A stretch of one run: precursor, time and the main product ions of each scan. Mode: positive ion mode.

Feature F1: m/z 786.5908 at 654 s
strong (>30%): 369.352 786.602
medium (5-30%): 666.620 184.073
weak (<5%): 161.132 147.116 259.241

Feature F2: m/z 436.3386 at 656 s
strong (>30%): 149.023 391.285 167.034
medium (5-30%): 88.110 102.126 57.073
weak (<5%): 113.129 71.085

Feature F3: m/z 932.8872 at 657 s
strong (>30%): 633.578 631.565 930.849 603.530 632.571 601.520 635.590
medium (5-30%): 602.523 634.585 605.545 604.538 629.549 915.829 657.584

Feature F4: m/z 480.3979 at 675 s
strong (>30%): 478.391
medium (5-30%): 88.112 429.371 480.392 445.367 89.116
weak (<5%): 478.350

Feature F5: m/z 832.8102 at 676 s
strong (>30%): 786.602 832.815 760.587
medium (5-30%): 184.073 535.544 559.548
weak (<5%): 369.353 561.562 533.539

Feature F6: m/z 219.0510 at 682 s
strong (>30%): 98.975 177.040 191.075 134.996 116.985
medium (5-30%): 177.006 159.031 149.025 71.954 153.007 195.055 195.016 167.033 54.986

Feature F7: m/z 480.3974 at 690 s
strong (>30%): 413.266
medium (5-30%): 88.112 480.396 89.116 301.142
weak (<5%): 413.060

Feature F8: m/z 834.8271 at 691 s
strong (>30%): 616.176 834.830 561.561
medium (5-30%): 535.544 557.161 676.233 184.072
weak (<5%): 563.577 616.465 817.804 498.148

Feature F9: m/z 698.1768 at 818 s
strong (>30%): 656.169 698.180
medium (5-30%): 521.139 594.167
weak (<5%): 626.156 612.181 638.158

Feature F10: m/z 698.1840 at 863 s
strong (>30%): 656.169 698.180
medium (5-30%): 521.139 594.170
weak (<5%): 626.165 612.183 638.160

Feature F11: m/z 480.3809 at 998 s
strong (>30%): 88.112 89.116
medium (5-30%): 463.378
weak (<5%): 414.267 445.362 299.061 90.119 409.000

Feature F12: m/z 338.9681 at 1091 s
strong (>30%): 292.985 195.017 338.966 237.028
medium (5-30%): 274.974 177.007 335.031 237.065 98.975 208.963 279.073 251.012 158.995 198.988

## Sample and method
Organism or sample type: Mus musculus
Sample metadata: treatment: maternal Mediterranean high-fat diet, no BPA; material: plasma; time: 10 months
Study: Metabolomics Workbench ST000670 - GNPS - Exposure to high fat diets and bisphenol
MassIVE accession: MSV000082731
